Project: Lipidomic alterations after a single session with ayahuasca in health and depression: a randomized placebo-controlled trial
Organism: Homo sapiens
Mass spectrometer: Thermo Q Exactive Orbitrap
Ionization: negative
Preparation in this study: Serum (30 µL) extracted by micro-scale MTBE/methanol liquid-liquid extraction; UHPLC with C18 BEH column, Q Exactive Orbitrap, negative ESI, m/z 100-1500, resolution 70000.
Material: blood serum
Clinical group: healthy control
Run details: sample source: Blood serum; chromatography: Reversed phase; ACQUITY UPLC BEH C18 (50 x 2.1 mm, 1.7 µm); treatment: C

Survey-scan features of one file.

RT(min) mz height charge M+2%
6.51 522.239 7.8e4 - -
6.51 375.293 7.7e4 - -
6.51 410.162 7.5e4 - -
6.53 433.955 1.4e5 - -
6.53 255.961 9.0e4 - -
6.53 185.028 7.5e4 - -
6.54 276.943 1.1e5 - -
6.54 129.019 8.8e4 - -
6.55 141.022 2.5e5 - -
6.55 140.913 1.4e5 - -
6.55 387.026 9.5e4 - -
6.55 111.020 8.8e4 - -
6.56 301.011 1.1e5 - -
6.56 230.028 9.5e4 - -
6.56 547.311 8.7e4 - -
6.58 141.011 2.4e5 - -
6.58 216.918 1.6e5 - -
6.58 175.097 8.2e4 - -
6.58 300.263 7.4e4 - -
6.59 190.895 1.6e5 - -
6.60 125.900 9.4e4 - -
6.60 139.023 8.0e4 - -
6.61 311.296 1.8e5 - -
6.61 225.113 7.5e4 - -
6.63 391.316 9.5e4 - -
6.63 169.017 9.5e4 - -
6.63 290.169 7.5e4 - -
6.64 580.362 1.9e5 - -
6.64 149.061 8.4e4 - -
6.64 193.087 8.0e4 - -
6.64 469.312 7.9e4 - -
6.66 172.106 8.6e4 - -
6.67 141.011 2.4e5 - -
6.69 136.017 7.5e4 - -
6.69 259.155 7.4e4 - -
6.70 428.915 9.8e4 - -
6.70 492.246 8.4e4 - -
6.70 435.861 7.6e4 - -
6.71 393.905 1.5e5 - -
6.71 249.150 8.1e4 - -
6.72 189.007 8.4e4 - -
6.73 375.202 8.3e4 - -
6.73 327.254 8.3e4 - -
6.73 140.986 7.8e4 - -
6.73 417.322 7.6e4 - -
6.75 140.972 1.2e5 - -
6.76 490.873 8.6e4 - -
6.76 318.037 8.5e4 - -
6.76 112.002 8.2e4 - -
6.76 149.009 7.6e4 - -
6.76 298.247 7.5e4 - -
6.78 225.113 8.4e4 - -
6.78 111.020 7.6e4 - -
6.80 125.043 9.3e4 - -
6.80 347.878 8.2e4 - -
6.80 391.316 7.9e4 - -
6.80 372.865 7.9e4 - -
6.81 217.013 2.6e5 - -
6.81 364.928 9.9e4 - -
6.81 194.928 9.9e4 - -
6.81 125.900 9.0e4 - -
6.82 389.182 8.9e4 - -
6.82 117.056 7.7e4 - -
6.85 300.081 9.0e4 - -
6.85 218.963 8.1e4 - -
6.86 410.163 8.5e4 - -
6.86 116.080 8.4e4 - -
6.86 315.181 7.5e4 - -
6.87 216.916 1.1e5 - -
6.87 257.103 7.8e4 - -
6.89 141.012 1.9e5 - -
6.89 316.925 8.9e4 - -
6.89 175.097 8.5e4 - -
6.89 161.045 7.8e4 - -
6.92 492.246 1.2e5 - -
6.92 173.045 8.8e4 - -
6.92 165.041 8.2e4 - -
6.93 204.026 1.1e5 - -
6.93 178.095 8.4e4 - -
6.93 146.918 8.0e4 - -
6.93 371.170 7.6e4 - -
6.94 141.022 2.7e5 - -
6.94 146.972 2.0e5 - -
6.94 216.989 1.2e5 - -
6.94 539.345 9.2e4 - -
6.94 418.913 8.4e4 - -
6.94 127.076 7.8e4 - -
6.94 413.220 7.4e4 - -
6.96 140.986 9.3e4 - -
6.96 406.936 8.0e4 - -
6.97 510.329 7.5e4 - -
6.98 197.963 2.1e5 - -
6.99 243.953 1.1e5 - -
6.99 269.013 1.0e5 - -
6.99 396.146 8.0e4 - -
7.00 217.014 2.9e5 - -
7.00 361.012 1.0e5 - -
7.00 283.192 7.9e4 - -
7.02 637.353 2.2e5 - -
7.02 428.915 8.5e4 - -
